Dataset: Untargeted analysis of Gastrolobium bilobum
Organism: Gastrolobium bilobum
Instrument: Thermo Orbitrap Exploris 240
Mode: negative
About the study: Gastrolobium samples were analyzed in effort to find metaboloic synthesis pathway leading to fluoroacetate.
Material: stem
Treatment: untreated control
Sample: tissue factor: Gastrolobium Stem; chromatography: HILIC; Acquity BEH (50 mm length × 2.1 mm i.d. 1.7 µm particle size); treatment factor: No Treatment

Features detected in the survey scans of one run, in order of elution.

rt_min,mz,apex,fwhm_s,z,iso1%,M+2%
0.20,195.066,1.2e5,1,-,-,-
0.20,304.169,8.7e4,1,-,-,-
0.20,475.198,8.4e4,2,-,-,-
0.20,439.154,6.2e4,1,-,-,-
0.20,351.221,6.1e4,1,-,-,-
0.20,146.035,6.0e4,1,-,-,-
0.20,188.035,5.3e4,1,-,-,-
0.21,315.254,3.4e5,1,1,19,-
0.21,183.005,3.1e5,1,-,-,-
0.21,249.150,2.0e5,1,-,-,-
0.21,135.971,1.6e5,1,-,-,-
0.21,337.205,1.2e5,1,-,-,-
0.21,382.185,1.2e5,1,-,-,-
0.21,285.077,1.0e5,1,-,-,-
0.21,342.094,8.3e4,1,-,-,-
0.21,301.072,6.9e4,1,-,-,-
0.21,317.030,6.0e4,1,-,-,-
0.21,336.116,5.6e4,1,-,-,-
0.21,68.014,4.6e4,11,-,-,-
0.21,216.099,3.9e5,1,-,-,-
0.21,279.095,3.4e5,1,-,-,-
0.21,495.257,1.7e5,1,1,33,44
0.21,225.113,1.6e5,2,-,-,-
0.21,51.032,1.4e5,1,-,-,-
0.21,420.236,1.3e5,1,-,-,-
0.21,330.092,1.3e5,1,-,-,-
0.21,207.077,1.2e5,1,-,-,-
0.21,239.056,1.1e5,1,-,-,-
0.21,573.273,8.8e4,1,-,-,-
0.21,527.267,7.8e4,1,-,-,-
0.21,378.250,7.2e4,1,-,-,-
0.21,270.073,7.0e4,1,-,-,-
0.21,458.272,6.1e4,1,-,-,-
0.21,319.188,4.8e4,2,-,-,-
0.21,279.163,1.5e5,1,-,-,-
0.21,134.895,1.2e5,4,-,-,-
0.21,393.197,7.9e4,1,-,-,-
0.21,605.211,7.6e4,1,-,-,-
0.21,621.347,7.0e4,1,-,-,-
0.21,323.189,6.9e4,1,-,-,-
0.21,345.132,6.5e4,1,-,-,-
0.21,271.119,4.5e4,3,-,-,-
0.21,263.016,4.2e5,1,-,-,-
0.21,299.186,2.6e5,1,1,17,-
0.21,57.976,2.0e5,1,-,-,-
0.21,254.176,1.8e5,1,-,-,-
0.21,314.013,1.6e5,1,-,-,-
0.21,155.874,1.2e5,1,-,-,-
0.21,157.872,1.0e5,1,-,-,-
0.21,383.019,6.3e4,1,-,-,-
0.21,388.162,5.1e4,1,-,-,-
0.22,225.017,3.0e5,1,-,-,-
0.22,332.022,1.7e5,1,-,-,-
0.22,213.113,1.1e5,2,-,-,-
0.22,317.103,7.8e4,1,-,-,-
0.22,285.207,6.2e4,2,-,-,-
0.22,223.098,4.8e4,2,-,-,-
0.22,271.192,1.4e5,1,1,25,-
0.22,449.323,1.3e5,1,-,-,-
0.22,409.253,1.1e5,1,-,-,-
0.22,381.231,7.6e4,1,-,-,-
0.22,380.099,5.6e4,1,-,-,-
0.22,205.072,4.5e4,2,-,-,-
0.22,472.249,4.2e5,1,1,17,-
0.22,211.061,2.2e5,1,-,-,-
0.22,455.259,1.4e5,1,-,-,-
0.22,297.041,1.3e5,1,-,-,-
0.22,219.950,6.0e4,1,-,-,-
0.22,424.120,5.5e4,1,-,-,-
0.22,445.230,5.3e4,1,-,-,-
0.22,285.171,5.0e4,3,-,-,-
0.22,283.061,4.7e5,1,1,17,-
0.22,329.233,2.8e5,1,-,-,-
0.22,308.121,1.6e5,1,-,-,-
0.22,267.160,1.3e5,1,-,-,-
0.22,270.207,8.6e4,1,-,-,-
0.22,390.213,8.2e4,1,-,-,-
0.23,159.066,8.0e4,1,-,-,-
0.23,201.150,7.6e4,1,-,-,-
0.23,151.040,6.0e4,1,-,-,-
0.23,181.026,5.0e4,1,-,-,-
0.23,146.966,5.4e5,2,-,-,-
0.23,257.176,3.5e5,1,1,18,-
0.23,404.193,3.2e5,1,1,28,-
0.23,349.209,2.4e5,1,-,-,-
0.23,366.200,2.2e5,1,-,-,-
0.23,115.015,1.8e5,1,-,-,-
0.23,165.019,1.4e5,1,-,-,-
0.23,327.218,1.3e5,2,1,31,-
0.23,207.919,1.2e5,3,-,-,-
0.23,141.092,1.1e5,1,-,-,-
0.23,271.228,8.3e4,1,-,-,-
0.23,353.200,7.6e4,1,-,-,-
0.23,161.024,6.1e4,1,-,-,-
0.23,351.214,5.8e4,1,-,-,-
0.23,239.092,5.7e4,1,-,-,-
0.23,274.093,1.6e5,1,-,-,-
0.23,455.190,1.5e5,1,-,-,-
0.23,362.172,1.5e5,1,-,-,-
0.23,129.936,1.3e5,4,-,-,-
0.23,257.103,1.3e5,1,-,-,-
0.23,265.141,1.2e5,1,-,-,-
0.23,474.235,1.2e5,1,-,-,-
0.23,259.816,1.1e5,2,-,-,-
0.23,363.179,8.7e4,1,-,-,-
0.23,441.122,7.7e4,1,-,-,-
0.23,306.119,7.2e4,1,-,-,-
0.23,183.066,7.2e4,1,-,-,-
0.23,153.869,6.8e4,2,-,-,-
0.23,171.831,5.9e4,5,-,-,-
0.23,287.223,4.7e4,2,-,-,-
0.23,253.145,2.8e5,1,1,17,-
0.23,256.155,2.4e5,1,1,12,-
0.23,329.161,2.3e5,1,-,-,-
0.23,171.103,2.2e5,1,-,-,-
0.23,297.134,1.8e5,1,-,-,-
0.23,169.834,9.7e4,2,-,-,-
0.23,392.156,8.4e4,1,-,-,-
0.23,213.880,8.2e4,3,-,-,-
0.24,613.306,5.8e4,1,-,-,-
0.24,136.892,5.6e4,4,-,-,-
0.24,174.926,4.8e4,1,-,-,-
0.24,278.153,1.9e5,1,-,-,-
0.24,327.181,1.4e5,2,-,-,-
0.24,251.127,8.0e4,1,-,-,-
0.24,231.992,7.4e4,1,-,-,-
0.24,263.041,6.2e4,1,-,-,-
0.24,167.035,5.9e4,1,-,-,-
0.24,359.098,5.8e4,1,-,-,-
0.24,213.015,5.4e4,1,-,-,-
0.24,85.029,4.8e4,1,-,-,-
0.24,220.055,4.8e4,1,-,-,-
0.24,326.138,4.5e4,1,-,-,-
0.24,305.172,5.0e5,1,1,14,-
0.24,129.019,4.3e5,1,-,-,-
0.24,277.145,3.6e5,1,-,-,-
0.24,167.002,1.9e5,1,-,-,-
0.24,336.919,1.8e5,0,-,-,-
0.24,342.101,1.6e5,1,-,-,-
0.24,350.088,1.5e5,1,-,-,-
0.24,205.050,1.4e5,1,-,-,-
0.24,120.032,1.4e5,3,-,-,-
0.24,310.164,1.3e5,1,-,-,-
0.24,166.897,1.3e5,1,-,-,-
0.24,159.103,1.1e5,1,-,-,-
0.24,388.107,9.0e4,1,-,-,-
0.24,333.098,8.1e4,1,-,-,-
0.24,536.986,7.0e4,1,-,-,-
0.24,280.150,6.6e4,1,-,-,-
0.24,243.941,4.6e4,1,-,-,-
0.24,119.947,4.5e4,2,-,-,-
0.24,323.182,4.9e5,1,-,-,-
0.24,272.187,2.8e5,1,-,-,-
0.24,313.165,1.6e5,1,1,30,-
0.24,296.164,1.4e5,1,-,-,-
0.24,99.009,7.6e4,3,-,-,-
0.24,353.216,7.4e4,1,-,-,-
0.24,345.083,6.2e4,1,-,-,-
0.24,155.866,6.0e4,3,-,-,-
0.25,347.135,4.1e5,1,1,15,-
0.25,216.015,3.3e5,1,-,-,-
0.25,317.009,1.9e5,1,-,-,-
0.25,151.004,7.4e4,1,-,-,-
0.25,237.111,5.9e4,1,-,-,-
0.25,227.093,4.8e5,1,-,-,-
0.25,126.905,4.5e5,1,-,-,-
0.25,141.019,3.2e5,1,-,-,-
0.25,255.822,2.8e5,3,-,-,-
0.25,359.038,2.1e5,1,-,-,-
0.25,316.739,1.4e5,1,-,-,-
0.25,327.145,1.2e5,1,-,-,-
0.25,206.852,1.2e5,1,-,-,-
0.25,291.156,1.2e5,1,-,-,-
0.25,318.737,7.5e4,1,-,-,-
0.25,409.223,4.9e4,1,-,-,-
0.25,197.808,5.2e5,1,-,-,-
0.25,412.156,4.2e5,1,-,-,-
0.25,497.239,3.8e5,1,1,28,-
0.25,224.803,3.1e5,1,-,-,-
0.25,257.819,2.8e5,3,-,-,-
0.25,329.233,2.6e5,1,-,-,-
0.25,226.801,2.1e5,1,-,-,-
0.25,330.041,1.3e5,1,-,-,-
0.25,241.106,1.2e5,1,-,-,-
0.25,345.192,1.1e5,1,-,-,-
0.25,290.088,9.7e4,1,-,-,-
0.25,273.043,9.5e4,1,-,-,-
0.25,410.162,6.8e4,1,-,-,-
0.25,393.172,5.5e4,1,-,-,-
0.25,261.893,5.0e4,1,-,-,-
0.25,335.183,5.0e4,1,-,-,-
0.25,257.080,4.5e4,1,-,-,-
0.25,347.244,4.2e5,1,-,-,-
0.25,195.811,3.6e5,2,-,-,-
0.25,199.805,2.5e5,1,-,-,-
0.25,468.078,2.4e5,1,-,-,-
0.25,213.964,1.9e5,1,-,-,-
0.25,273.171,1.6e5,1,-,-,-
0.25,271.001,1.4e5,1,-,-,-
0.25,443.138,1.4e5,1,-,-,-
0.25,213.040,1.4e5,1,-,-,-
0.25,272.999,1.3e5,1,-,-,-
0.25,365.195,1.3e5,1,-,-,-
0.25,127.113,1.2e5,1,-,-,-
0.25,470.075,1.2e5,1,-,-,-
0.25,504.055,1.2e5,1,-,-,-
0.25,179.071,6.2e4,1,-,-,-
0.25,357.229,6.0e4,1,-,-,-
0.25,417.212,5.8e4,1,-,-,-
0.25,289.166,4.6e4,1,-,-,-
0.26,457.205,4.9e5,1,-,-,-
0.26,283.110,3.6e5,1,-,-,-
0.26,364.031,2.4e5,1,-,-,-
0.26,177.019,2.2e5,1,-,-,-
0.26,314.045,1.4e5,1,-,-,-
0.26,234.110,1.2e5,1,-,-,-
0.26,426.135,1.2e5,1,-,-,-
0.26,415.029,1.1e5,1,-,-,-
0.26,240.161,1.1e5,1,-,-,-
0.26,191.056,9.8e4,1,-,-,-
0.26,168.964,8.5e4,1,-,-,-
0.26,433.109,7.2e4,1,-,-,-
0.26,271.082,6.7e4,1,-,-,-
0.26,428.191,6.5e4,1,-,-,-
0.26,392.193,5.9e4,1,-,-,-
0.26,396.147,5.4e4,1,-,-,-
0.26,239.093,5.4e4,2,-,-,-
0.26,169.051,5.2e4,1,-,-,-
0.26,226.145,5.0e4,1,-,-,-
0.26,201.802,5.0e4,3,-,-,-
0.26,392.229,4.7e4,2,-,-,-
0.26,460.128,4.4e4,1,-,-,-
0.26,214.145,5.1e5,1,-,-,-
0.26,256.113,4.0e5,1,-,-,-
0.26,189.077,3.0e5,1,-,-,-
0.26,239.129,1.2e5,1,-,-,-
0.26,285.134,1.1e5,1,-,-,-
0.26,353.161,9.5e4,1,-,-,-
0.26,315.181,2.8e5,1,-,-,-
0.26,315.051,2.4e5,1,-,-,-
0.26,270.020,2.1e5,1,-,-,-
0.26,301.166,2.1e5,1,-,-,-
0.26,361.223,2.1e5,1,1,33,-
0.26,275.150,1.9e5,1,-,-,-
0.26,285.077,1.7e5,1,-,-,-
0.26,313.036,1.4e5,1,-,-,-
0.26,195.066,1.3e5,0,-,-,-
0.26,245.056,8.3e4,1,-,-,-
0.26,199.061,7.8e4,1,-,-,-
0.26,211.061,7.7e4,1,-,-,-
0.26,367.176,7.5e4,1,-,-,-
0.26,355.010,5.9e4,1,-,-,-
0.26,299.113,5.8e4,1,-,-,-
0.26,397.184,4.9e5,1,-,-,-
0.26,325.129,4.7e5,1,-,-,-
0.26,287.023,4.6e5,1,-,-,-
0.26,429.122,4.1e5,1,-,-,-
0.26,179.035,3.7e5,1,-,-,-
0.26,272.075,3.3e5,1,-,-,-
0.26,351.087,2.7e5,1,-,-,-
0.26,245.097,2.3e5,1,-,-,-
0.26,288.109,2.1e5,1,-,-,-
0.26,276.994,2.1e5,1,-,-,-
0.26,339.145,2.0e5,1,-,-,-
0.26,257.140,2.0e5,1,-,-,-
0.26,277.184,2.0e5,1,-,-,-
0.26,291.200,1.9e5,1,-,-,-
0.26,143.108,1.8e5,1,-,-,-
0.26,371.171,1.7e5,1,-,-,-
0.26,125.097,1.7e5,1,-,-,-
0.26,413.158,1.6e5,1,-,-,-
0.26,304.013,1.6e5,1,-,-,-
0.26,223.074,1.6e5,1,-,-,-
0.26,241.145,1.5e5,2,-,-,-
0.26,305.216,1.5e5,0,-,-,-
0.26,328.026,1.2e5,1,-,-,-
0.26,271.059,1.1e5,1,-,-,-
0.26,271.155,1.1e5,1,-,-,-
0.26,357.192,8.8e4,1,-,-,-
0.26,213.077,8.5e4,2,-,-,-
0.26,413.218,8.1e4,1,-,-,-
0.26,273.135,7.5e4,1,-,-,-
0.26,143.035,6.6e4,1,-,-,-
0.26,283.155,6.6e4,1,-,-,-
0.26,360.983,6.4e4,1,-,-,-
0.26,231.160,5.3e4,1,-,-,-
0.26,259.119,4.6e4,1,-,-,-
0.27,200.020,4.1e5,1,-,-,-
0.27,388.125,3.4e5,1,1,21,-
0.27,235.997,3.2e5,1,-,-,-
0.27,165.019,2.5e5,1,-,-,-
0.27,243.124,2.1e5,1,-,-,-
0.27,213.113,1.8e5,1,-,-,-
0.27,201.077,1.3e5,1,-,-,-
0.27,200.129,8.4e4,1,-,-,-
0.27,241.071,6.6e4,1,-,-,-
0.27,312.971,6.5e4,1,-,-,-
0.27,271.119,5.9e4,1,-,-,-
0.27,137.024,5.5e5,1,-,-,-
0.27,443.233,5.4e5,1,-,-,-
0.27,438.177,5.4e5,1,1,26,-
0.27,211.134,5.0e5,1,-,-,-
0.27,159.066,4.8e5,1,-,-,-
0.27,314.013,4.0e5,1,-,-,-
0.27,195.030,2.5e5,1,-,-,-
0.27,199.098,2.0e5,1,-,-,-
0.27,283.082,1.9e5,1,-,-,-
0.27,229.108,1.9e5,1,-,-,-
0.27,227.129,1.6e5,2,-,-,-
0.27,169.014,1.5e5,1,-,-,-
0.27,227.056,1.3e5,3,-,-,-
0.27,261.134,1.2e5,1,-,-,-
0.27,229.072,9.5e4,1,-,-,-
0.27,364.010,8.2e4,1,-,-,-
0.27,117.019,8.0e4,1,-,-,-
0.27,257.103,5.4e4,1,-,-,-
0.27,369.121,5.6e5,1,-,-,-
0.27,186.114,5.4e5,1,-,-,-
0.27,338.157,3.8e5,1,-,-,-
0.27,269.131,3.0e5,1,1,21,-
0.27,291.105,2.2e5,1,-,-,-
0.27,381.195,1.7e5,1,-,-,-
0.27,323.116,1.3e5,1,-,-,-
0.27,293.102,1.2e5,1,-,-,-
0.27,197.082,1.2e5,1,-,-,-
0.27,196.062,1.2e5,1,-,-,-
0.27,303.088,1.1e5,1,-,-,-
0.27,192.841,4.7e4,6,-,-,-
0.27,207.051,1.0e5,0,-,-,-
0.27,145.087,7.3e4,3,-,-,-
0.27,161.046,5.7e4,1,-,-,-
0.28,236.005,4.8e5,1,-,-,-
0.28,279.011,3.2e5,1,-,-,-
0.28,241.012,3.0e5,0,-,-,-
0.28,278.068,2.3e5,1,-,-,-
0.28,219.015,2.1e5,1,-,-,-
0.28,339.021,1.7e5,1,-,-,-
0.28,205.035,1.0e5,0,-,-,-
0.28,366.857,1.0e5,2,-,-,-
0.28,340.118,4.9e5,1,-,-,-
0.28,136.863,4.3e5,1,-,-,-
0.28,245.895,2.8e5,1,-,-,-
0.28,239.904,2.6e5,1,-,-,-
0.28,168.887,2.4e5,1,-,-,-
0.28,280.126,2.1e5,1,-,-,-
0.28,155.874,2.1e5,1,-,-,-
0.28,195.906,1.9e5,1,-,-,-
0.28,261.078,1.8e5,1,-,-,-
0.28,263.136,1.7e5,1,-,-,-
0.28,143.865,1.5e5,2,-,-,-
0.28,188.895,1.3e5,1,-,-,-
0.28,159.887,1.0e5,1,-,-,-
0.28,199.887,9.6e4,1,-,-,-
0.28,242.899,8.2e4,1,-,-,-
0.28,435.188,8.0e4,1,-,-,-
0.28,356.011,7.9e4,1,-,-,-
0.28,138.860,7.9e4,1,-,-,-
0.28,163.929,7.4e4,2,-,-,-
0.28,199.007,7.3e4,1,-,-,-
0.28,362.875,6.2e4,2,-,-,-
0.28,210.884,6.0e4,1,-,-,-
0.28,407.008,5.8e4,1,-,-,-
0.28,194.924,5.7e4,3,-,-,-
0.28,294.043,5.4e4,1,-,-,-
0.28,277.052,4.9e4,1,-,-,-
0.28,190.888,4.8e4,2,-,-,-
0.28,212.885,4.7e5,1,-,-,-
0.28,224.909,2.7e5,1,-,-,-
0.28,197.890,2.5e5,2,-,-,-
0.28,189.932,1.3e5,2,-,-,-
0.28,265.877,1.2e5,1,-,-,-
0.28,213.917,1.2e5,1,-,-,-
0.28,157.872,1.1e5,1,-,-,-
0.28,292.896,9.6e4,2,-,-,-
0.28,386.841,9.5e4,2,-,-,-
0.28,122.894,8.8e4,1,-,-,-
0.28,170.884,7.7e4,1,-,-,-
0.28,178.815,6.4e4,1,-,-,-
0.28,340.837,5.7e4,1,-,-,-
0.28,373.001,5.5e4,1,-,-,-
0.28,161.876,5.5e4,1,-,-,-
0.28,185.866,3.6e5,2,-,-,-
0.28,326.073,3.5e5,1,-,-,-
0.28,141.868,2.2e5,1,-,-,-
0.28,240.902,2.1e5,1,-,-,-
0.28,377.070,1.3e5,1,-,-,-
0.28,339.838,1.1e5,3,-,-,-
0.28,165.023,1.0e5,7,-,-,-
0.28,336.859,9.6e4,2,-,-,-
0.28,170.871,7.3e4,3,-,-,-
0.28,144.943,6.6e4,2,-,-,-
0.29,164.836,3.1e5,2,-,-,-
0.29,210.867,1.1e5,1,-,-,-
0.29,576.303,6.0e4,1,-,-,-
0.29,158.847,5.9e4,2,-,-,-
0.29,341.836,5.4e4,3,-,-,-
0.29,238.858,5.1e4,1,-,-,-
0.29,167.932,4.6e5,1,-,-,-
0.29,84.951,4.6e5,1,-,-,-
0.29,169.929,1.7e5,1,-,-,-
